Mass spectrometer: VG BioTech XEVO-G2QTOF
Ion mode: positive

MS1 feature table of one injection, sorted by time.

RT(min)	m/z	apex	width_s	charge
5.96	713.196	1.6e2	9	-
5.96	223.987	1.3e2	6	-
5.96	127.039	1.2e2	4	-
5.97	163.037	2.8e2	4	-
5.98	747.133	1.8e2	3	-
5.98	699.216	1.1e2	7	-
5.98	564.200	2.9e2	3	-
5.99	690.237	2.7e2	6	-
5.99	153.132	1.4e2	2	-
5.99	663.242	1.3e2	4	-
6.00	511.191	3.3e2	3	-
6.00	691.232	2.8e2	2	-
6.00	663.275	3.6e2	4	-
6.00	544.203	2.3e2	2	-
6.00	139.111	1.3e2	8	-
6.01	563.179	3.7e2	3	-
6.01	158.004	2.2e2	2	-
6.01	128.949	1.9e2	2	-
6.01	184.988	1.5e2	2	-
6.01	111.521	1.4e2	1	-
6.02	449.104	2.1e2	4	-
6.02	223.985	1.2e2	2	-
6.02	265.182	1.2e2	4	-
6.02	611.172	2.6e2	4	-
6.03	544.216	4.3e2	1	1
6.03	110.019	4.2e2	4	-
6.03	130.049	1.2e2	3	-
6.04	565.157	2.6e2	3	-
6.04	691.217	2.4e2	2	-
6.04	211.132	1.8e2	4	-
6.04	182.982	1.5e2	5	-
6.06	544.211	2.1e2	2	-
6.06	128.953	2.0e2	3	-
6.06	142.121	1.4e2	3	-
6.07	186.957	2.4e2	3	-
6.07	563.199	1.9e2	2	-
6.07	209.155	1.5e2	8	-
6.07	112.518	1.4e2	3	-
6.07	190.959	1.3e2	2	-
6.07	102.033	1.9e2	5	-
6.08	90.505	2.1e2	2	-
6.08	111.521	1.8e2	1	-
6.08	629.277	1.2e2	2	-
6.08	169.085	2.0e2	4	-
6.08	628.255	3.7e2	4	1
6.08	456.278	1.9e2	2	-
6.08	184.982	1.7e2	2	-
6.09	113.017	1.4e2	4	-
6.09	183.135	1.4e2	1	-
6.09	610.188	1.8e2	1	-
6.09	441.302	1.4e2	2	-
6.10	186.958	1.6e2	2	-
6.10	186.982	1.4e2	2	-
6.10	629.261	2.1e2	1	-
6.10	169.980	1.8e2	2	-
6.11	111.520	2.9e2	2	-
6.11	624.206	2.9e2	4	-
6.11	95.085	1.3e2	1	-
6.11	628.273	3.2e2	2	-
6.11	184.986	2.0e2	1	-
6.11	634.300	1.5e2	1	-
6.12	112.518	2.0e2	6	-
6.12	139.987	1.4e2	2	-
6.12	622.191	2.7e2	1	-
6.12	163.037	2.0e2	2	-
6.12	143.037	1.1e2	3	-
6.13	622.204	2.7e2	4	-
6.13	128.948	2.1e2	6	-
6.13	579.225	1.3e2	1	-
6.13	646.269	1.5e2	3	-
6.13	623.213	3.9e2	2	-
6.13	624.196	2.5e2	4	-
6.14	111.522	2.3e2	1	-
6.14	154.989	1.1e2	3	-
6.14	169.979	1.7e2	2	-
6.14	449.104	1.6e2	1	-
6.14	497.236	1.2e2	2	-
6.14	186.958	3.1e2	2	-
6.14	355.107	1.5e2	2	-
6.15	113.015	1.2e2	3	-
6.15	610.176	1.3e2	1	-
6.15	415.323	1.2e2	1	-
6.15	111.985	1.1e2	1	-
6.15	609.163	3.0e2	1	-
6.15	560.279	1.9e2	1	-
6.15	634.299	1.9e2	2	-
6.16	532.251	2.5e2	2	-
6.16	171.995	2.2e2	1	-
6.16	171.154	1.2e2	1	-
6.16	400.359	3.3e2	2	-
6.16	225.147	1.4e2	2	-
6.16	110.016	1.4e2	1	-
6.16	169.123	1.4e2	4	-
6.16	94.043	1.4e2	3	-
6.16	151.110	1.1e2	3	-
6.16	560.295	2.4e2	2	-
6.16	622.181	1.1e2	1	-
6.16	102.032	1.7e2	1	-
6.16	628.257	1.2e2	3	-
6.17	163.040	2.6e2	3	-
6.17	184.986	1.6e2	4	-
6.17	188.955	1.5e2	1	-
6.17	171.143	1.3e2	3	-
6.17	532.264	2.0e2	3	-
6.17	163.045	1.5e2	1	-
6.18	171.136	1.5e2	1	-
6.18	213.150	1.4e2	5	-
6.18	609.142	1.4e2	2	-
6.18	533.252	1.2e2	2	-
6.18	153.127	2.8e2	3	-
6.18	449.101	2.3e2	1	-
6.18	169.976	2.2e2	8	-
6.18	111.520	2.2e2	1	-
6.18	515.227	2.1e2	2	-
6.18	90.507	1.9e2	2	-
6.18	147.927	1.2e2	3	-
6.18	139.989	1.1e2	3	-
6.19	553.196	1.1e2	2	-
6.19	511.200	2.2e2	1	-
6.19	169.980	2.0e2	1	-
6.19	227.188	1.8e2	1	-
6.19	111.523	1.7e2	2	-
6.19	689.262	2.0e2	2	-
6.19	113.017	1.8e2	8	-
6.19	423.288	1.2e2	2	-
6.20	186.958	2.5e2	2	-
6.20	459.304	1.1e2	3	-
6.20	182.982	1.4e2	3	-
6.20	688.263	3.1e2	3	-
6.20	609.161	2.5e2	6	-
6.20	541.206	1.6e2	2	-
6.20	639.171	1.4e2	2	-
6.21	449.112	1.8e2	2	-
6.21	112.521	1.3e2	6	-
6.21	148.058	1.2e2	1	-
6.21	690.220	2.5e2	4	-
6.21	163.036	1.8e2	6	-
6.21	169.119	1.5e2	2	-
6.21	188.959	1.3e2	2	-
6.21	511.184	1.2e2	4	-
6.22	184.983	2.0e2	5	-
6.22	111.520	1.4e2	3	-
6.26	713.180	2.2e2	3	-
6.26	386.092	2.0e2	4	-
6.26	406.611	2.3e2	3	-
6.26	717.268	2.2e2	4	-
6.26	719.289	1.8e2	4	-
6.26	385.093	1.7e2	4	2
6.27	712.167	3.1e2	4	-
6.28	713.200	2.9e2	3	-
6.28	369.117	1.9e2	4	-
6.28	295.225	2.0e2	7	-
6.28	497.220	1.3e2	4	-
6.29	197.153	1.2e2	4	-
6.29	209.153	1.6e2	5	-
6.29	634.300	1.4e2	4	-
6.30	171.137	1.5e2	2	-
6.30	149.931	1.5e2	2	-
6.30	102.034	1.1e2	3	-
6.31	169.976	2.4e2	1	-
6.31	142.123	2.2e2	3	-
6.32	147.931	2.1e2	1	-
6.32	707.385	2.1e2	3	-
6.32	223.987	1.7e2	2	-
6.32	130.048	1.7e2	1	-
6.32	707.371	2.8e2	5	1
6.32	186.981	1.3e2	1	-
6.34	169.121	1.5e2	1	-
6.34	223.171	1.5e2	1	-
6.34	675.249	1.3e2	2	-
6.34	90.507	1.3e2	2	-
6.34	565.144	4.2e2	1	-
6.34	158.005	1.8e2	5	-
6.34	171.991	1.5e2	2	-
6.34	182.987	1.5e2	4	-
6.34	171.148	1.3e2	2	-
6.34	545.229	1.7e2	2	-
6.34	185.154	1.4e2	10	-
6.34	309.204	1.1e2	2	-
6.35	510.185	2.8e2	2	-
6.35	449.109	2.3e2	3	-
6.35	110.020	3.7e2	3	-
6.35	128.950	2.8e2	3	-
6.35	295.229	2.2e2	2	-
6.36	572.251	1.7e2	4	-
6.36	570.234	1.2e2	3	-
6.36	169.119	2.0e2	2	-
6.36	509.197	1.8e2	2	-
6.36	199.982	1.1e2	2	-
6.36	90.510	1.3e2	3	-
6.36	544.239	1.1e2	1	-
6.37	102.034	2.0e2	3	-
6.37	147.930	1.2e2	1	-
6.37	142.124	1.8e2	2	-
6.37	165.984	1.3e2	2	-
6.37	511.202	2.2e2	3	-
6.37	169.975	1.9e2	3	-
6.37	113.015	1.7e2	5	-
6.38	128.952	1.9e2	3	-
6.38	184.989	1.7e2	4	-
6.38	190.955	1.2e2	3	-
6.39	355.101	1.8e2	2	-
6.39	509.176	1.6e2	1	-
6.39	112.518	1.2e2	2	-
6.39	544.287	2.1e2	4	-
6.39	516.269	2.0e2	2	-
6.39	293.213	1.7e2	3	-
6.39	171.990	1.1e2	2	-
6.40	544.304	2.6e2	1	-
6.40	546.236	1.9e2	2	-
6.40	169.978	2.8e2	5	-
6.40	183.135	1.2e2	3	-
6.40	483.196	1.1e2	4	-
6.40	182.962	1.8e2	4	-
6.40	133.102	1.2e2	4	-
6.40	94.044	1.1e2	3	-
6.41	130.967	3.5e2	3	-
6.41	481.231	2.4e2	3	-
6.41	516.252	2.2e2	3	-
6.41	130.049	1.9e2	2	-
6.41	209.155	1.8e2	3	-
6.41	483.217	1.1e2	2	-
6.41	565.211	2.6e2	3	-
6.41	184.985	2.4e2	4	-
6.41	537.191	1.4e2	3	-
6.44	689.311	4.0e2	4	-
6.44	565.203	2.0e2	4	-
6.44	565.225	1.6e2	4	-
6.44	125.061	1.3e2	5	-
6.45	171.143	1.7e2	4	-
6.45	654.281	2.4e2	4	-
6.45	186.957	1.8e2	5	-
6.45	149.132	1.4e2	4	-
6.45	297.627	1.3e2	2	-
6.46	227.163	1.2e2	4	-
6.46	148.063	1.2e2	1	-
6.47	675.241	1.9e2	2	-
6.47	676.240	1.6e2	2	-
6.47	535.246	3.8e2	1	-
6.47	163.039	2.6e2	3	-
6.47	295.229	2.5e2	2	-
6.47	190.957	1.5e2	2	-
6.47	89.506	1.3e2	4	-
6.47	535.228	3.0e2	3	-
6.47	154.990	1.6e2	7	-
6.48	246.153	1.8e2	3	-
6.48	209.151	1.5e2	2	-
6.48	130.048	1.2e2	4	-
6.48	135.117	1.1e2	4	-
6.48	90.502	1.4e2	2	-
6.48	199.175	1.2e2	4	-
6.49	184.989	2.1e2	2	-
6.49	295.224	1.9e2	2	-
6.49	555.173	1.2e2	2	-
6.49	128.950	2.5e2	3	-
6.49	186.954	2.2e2	3	-
6.49	171.134	1.8e2	1	-
6.49	223.989	1.6e2	2	-
6.49	130.963	1.3e2	3	-
6.50	153.127	3.6e2	11	-
6.50	618.310	1.5e2	2	-
6.50	555.195	1.5e2	2	-
6.50	185.150	1.3e2	2	-
6.50	158.001	1.2e2	2	-
6.51	449.103	1.9e2	3	-
6.51	190.956	1.2e2	2	-
6.51	142.128	1.5e2	1	-
6.51	154.994	1.5e2	2	-
6.52	184.986	3.2e2	3	-
6.52	186.981	1.4e2	2	-
6.52	163.034	1.6e2	2	-
6.52	171.993	1.4e2	5	-
6.52	147.929	1.4e2	9	-
6.53	111.521	2.2e2	1	-
6.53	130.962	1.4e2	2	-
6.53	565.210	1.2e2	2	-
6.54	223.993	1.3e2	3	-
6.54	130.966	2.3e2	3	-
6.54	277.217	1.7e2	2	-
6.54	620.331	2.2e2	2	-
6.54	142.121	1.7e2	2	-
6.54	158.002	1.3e2	2	-
6.55	156.992	1.5e2	6	-
6.55	130.050	1.3e2	2	-
6.56	112.517	1.2e2	3	-
6.56	139.990	1.6e2	1	-
6.57	185.154	1.4e2	4	-
6.57	188.957	1.4e2	5	-
6.57	171.994	1.6e2	1	-
6.57	190.956	1.4e2	2	-
6.58	89.504	1.3e2	2	-
6.58	293.200	1.1e2	4	-
6.63	550.150	2.3e2	4	-
6.63	509.174	2.1e2	4	-
6.63	1021.375	1.6e2	4	-
6.64	325.090	3.9e2	5	-
6.64	333.085	2.1e2	3	-
6.64	223.990	1.4e2	6	-
6.64	287.599	1.4e2	5	-
6.64	475.176	1.2e2	4	-
6.64	509.187	1.2e2	8	-
6.64	449.115	2.3e2	2	-
6.65	186.979	1.4e2	7	-
6.66	293.212	1.8e2	2	-
6.66	130.963	1.6e2	2	-
6.67	467.249	1.6e2	3	-
6.67	139.112	1.4e2	7	-
6.67	185.152	1.3e2	3	-
6.67	149.931	1.2e2	2	-
6.68	90.503	1.6e2	7	-
6.68	171.139	1.3e2	2	-
6.69	89.506	1.1e2	6	-
6.69	139.988	1.7e2	2	-
6.69	128.109	1.1e2	3	-
6.69	184.984	2.2e2	2	-
6.70	171.996	1.2e2	3	-
6.70	111.521	2.3e2	4	-
6.70	186.958	1.5e2	2	-
6.70	188.956	1.3e2	6	-
6.70	163.036	2.9e2	3	-
6.70	130.966	1.6e2	2	-
6.71	142.123	1.9e2	3	-
6.71	112.518	2.2e2	2	-
6.72	147.932	2.1e2	1	-
6.72	449.102	1.9e2	2	-
6.72	224.165	1.3e2	2	-
6.72	111.524	1.4e2	2	-
6.72	293.210	1.6e2	2	-
6.73	355.103	1.7e2	2	-
6.73	171.991	1.1e2	2	-
6.73	147.928	1.1e2	1	-
6.73	130.047	1.5e2	2	-
6.74	169.979	1.8e2	6	-
6.74	90.505	2.4e2	1	-
6.74	449.110	1.7e2	3	-
6.75	128.950	1.6e2	5	-
6.75	734.419	1.2e2	3	-
6.75	94.044	1.2e2	4	-
6.75	171.140	1.6e2	4	-
6.75	558.250	1.5e2	3	-
6.78	527.192	3.0e2	4	-
6.78	541.220	1.3e2	5	-
6.78	293.204	1.2e2	4	-
6.78	149.929	1.1e2	4	-
6.78	209.153	1.2e2	3	-
6.79	184.985	3.2e2	3	-
6.79	110.020	3.4e2	5	-
6.79	509.180	2.9e2	4	-
6.79	186.956	1.4e2	6	-
6.79	153.127	2.6e2	3	-
6.80	148.060	1.2e2	5	-
6.80	91.502	1.7e2	2	-
6.80	527.183	1.7e2	2	-
6.80	190.958	1.6e2	7	-
6.81	147.931	1.6e2	6	-
6.81	253.215	1.2e2	2	-
6.81	186.984	1.2e2	2	-
6.82	163.041	2.6e2	4	-
6.82	163.038	2.8e2	2	-
6.83	130.962	1.1e2	2	-
6.84	169.976	2.4e2	2	-
6.84	509.186	2.1e2	2	-
6.85	158.002	2.0e2	3	-
6.86	184.982	2.4e2	2	-
6.86	158.004	1.7e2	3	-
6.87	163.040	2.8e2	1	-
6.87	186.953	1.8e2	3	-
6.87	148.058	1.5e2	2	-
6.87	153.124	1.1e2	4	-
6.87	509.196	1.3e2	1	-
6.88	154.988	1.4e2	2	-
6.88	128.950	2.1e2	4	-
6.88	130.966	2.0e2	3	-
6.88	211.170	1.7e2	4	-
6.89	111.524	1.2e2	3	-
6.89	182.986	1.2e2	1	-
6.89	355.104	1.5e2	2	-
6.89	182.959	1.3e2	1	-
6.89	449.107	2.8e2	1	1
6.89	113.015	1.5e2	1	-
6.89	175.150	1.3e2	5	-
6.90	163.035	1.3e2	2	-
6.90	532.322	1.3e2	2	-
6.90	171.134	1.2e2	4	-
6.90	154.992	1.1e2	2	-
6.90	211.166	2.2e2	2	-
6.90	91.504	1.5e2	3	-
6.91	533.225	1.5e2	4	-
6.91	229.197	1.2e2	4	-
6.91	175.145	1.2e2	4	-
6.91	199.131	1.2e2	4	-
6.91	182.962	1.1e2	2	-
6.92	223.991	1.6e2	2	-
6.92	130.963	1.2e2	1	-
6.92	181.122	1.6e2	5	-
6.92	197.155	1.3e2	2	-
6.92	186.959	1.3e2	3	-
6.92	142.121	1.8e2	3	-
6.93	142.128	1.2e2	2	-
6.95	183.137	2.5e2	3	-
